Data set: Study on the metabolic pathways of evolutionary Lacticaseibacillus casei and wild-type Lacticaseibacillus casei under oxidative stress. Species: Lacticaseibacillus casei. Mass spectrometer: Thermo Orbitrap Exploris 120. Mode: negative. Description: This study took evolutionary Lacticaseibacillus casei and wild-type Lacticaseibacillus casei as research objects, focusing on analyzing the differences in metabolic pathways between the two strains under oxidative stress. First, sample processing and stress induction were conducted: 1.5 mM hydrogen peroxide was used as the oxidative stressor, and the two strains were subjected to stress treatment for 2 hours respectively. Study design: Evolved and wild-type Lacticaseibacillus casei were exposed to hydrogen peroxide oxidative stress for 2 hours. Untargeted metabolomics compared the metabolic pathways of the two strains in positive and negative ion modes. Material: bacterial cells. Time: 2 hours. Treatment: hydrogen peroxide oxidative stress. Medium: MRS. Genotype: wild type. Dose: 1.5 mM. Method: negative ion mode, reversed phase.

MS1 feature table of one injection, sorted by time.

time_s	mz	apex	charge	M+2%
248	156.1031	8.1e5	1	-
248	241.0509	5.1e5	1	-
249	217.0620	5.9e5	1	-
249	261.1378	4.3e5	1	-
249	261.0406	4.7e5	-	-
250	417.1570	6.4e5	1	-
250	131.0351	5.3e5	-	-
250	243.1352	4.8e5	1	-
250	413.8924	2.6e6	1	99
250	507.1090	2.5e6	1	8
250	289.0276	2.4e6	1	37
250	178.0511	1.9e6	-	-
250	116.0506	1.8e6	-	-
250	200.1294	1.2e6	1	-
250	129.0194	1.1e6	-	-
250	417.8861	8.6e5	1	13
250	302.9161	5.4e5	1	57
250	197.0224	4.6e5	-	-
251	275.1292	9.8e5	1	-
251	223.0286	5.9e5	-	-
251	115.0401	4.2e5	-	-
251	91.0039	1.3e6	-	-
251	101.0245	1.3e6	-	-
251	117.0194	1.1e6	1	-
251	508.2781	6.8e5	-	-
251	299.2344	5.3e5	-	-
251	215.0330	5.9e5	-	-
252	117.0194	1.1e6	-	-
252	397.2095	9.9e5	1	-
252	100.9336	6.5e5	-	-
252	238.1087	5.5e5	-	-
252	101.0245	1.2e6	-	-
253	300.1567	5.0e5	1	-
253	283.0614	6.5e5	1	-
253	234.0774	2.3e6	1	-
253	137.0245	1.1e6	1	-
253	190.0875	6.7e5	1	-
254	327.2404	6.8e5	1	-
254	200.0930	9.3e5	1	-
254	236.0965	8.7e5	1	6
255	299.1616	5.3e5	1	-
255	229.1196	4.5e5	-	-
255	138.0198	1.2e6	1	-
255	205.8399	7.9e5	-	-
256	117.0194	9.2e5	-	-
256	228.1607	6.8e5	1	-
256	234.1138	1.7e6	1	-
256	131.0351	5.1e5	-	-
256	101.0245	1.2e6	-	-
256	275.1293	4.2e5	1	-
257	382.1987	9.0e5	1	-
257	117.0194	1.0e6	-	-
257	285.1459	5.3e5	1	-
258	75.0088	3.4e6	-	-
258	207.8370	7.5e5	-	-
258	96.9697	6.8e5	-	-
258	347.2441	1.6e6	1	2
258	255.8224	8.8e5	-	-
258	514.2852	1.1e6	1	8
258	664.3686	5.2e5	1	-
259	101.0245	1.1e6	-	-
259	90.0280	6.6e5	-	-
259	307.0729	2.4e6	1	2
259	343.0493	1.1e6	1	30
260	257.8194	8.7e5	-	-
260	527.2519	6.6e5	1	-
260	117.9288	6.2e5	-	-
260	257.0458	1.7e6	1	-
260	213.1135	4.4e5	-	-
261	96.9697	7.3e5	-	-
261	134.8948	1.3e6	-	-
261	649.3576	4.2e5	1	-
262	117.0194	9.6e5	-	-
262	101.9338	4.2e5	-	-
263	101.0245	1.1e6	-	-
263	327.2181	1.6e6	1	3
263	117.9288	9.4e5	-	-
263	214.1451	2.0e6	1	-
264	267.0664	7.2e5	1	-
264	113.0250	5.8e5	-	-
265	115.9208	9.6e5	-	-
265	215.1291	1.1e6	1	-
266	101.9338	6.1e5	-	-
266	181.0872	5.4e5	1	-
266	114.9342	5.7e5	-	-
266	214.1087	4.8e5	-	-
266	112.9857	1.9e6	-	-
266	271.0616	5.4e5	1	-
267	101.0245	1.2e6	-	-
267	113.0245	7.5e5	-	-
267	90.0278	7.2e5	-	-
267	429.8873	2.3e6	1	91
267	539.0988	2.3e6	1	9
267	305.0225	1.6e6	1	34
267	115.9208	1.1e6	-	-
267	114.9341	7.2e5	-	-
267	433.8810	7.1e5	1	-
267	105.0194	4.3e5	-	-
268	75.0088	3.2e6	-	-
268	248.1294	2.8e6	1	-
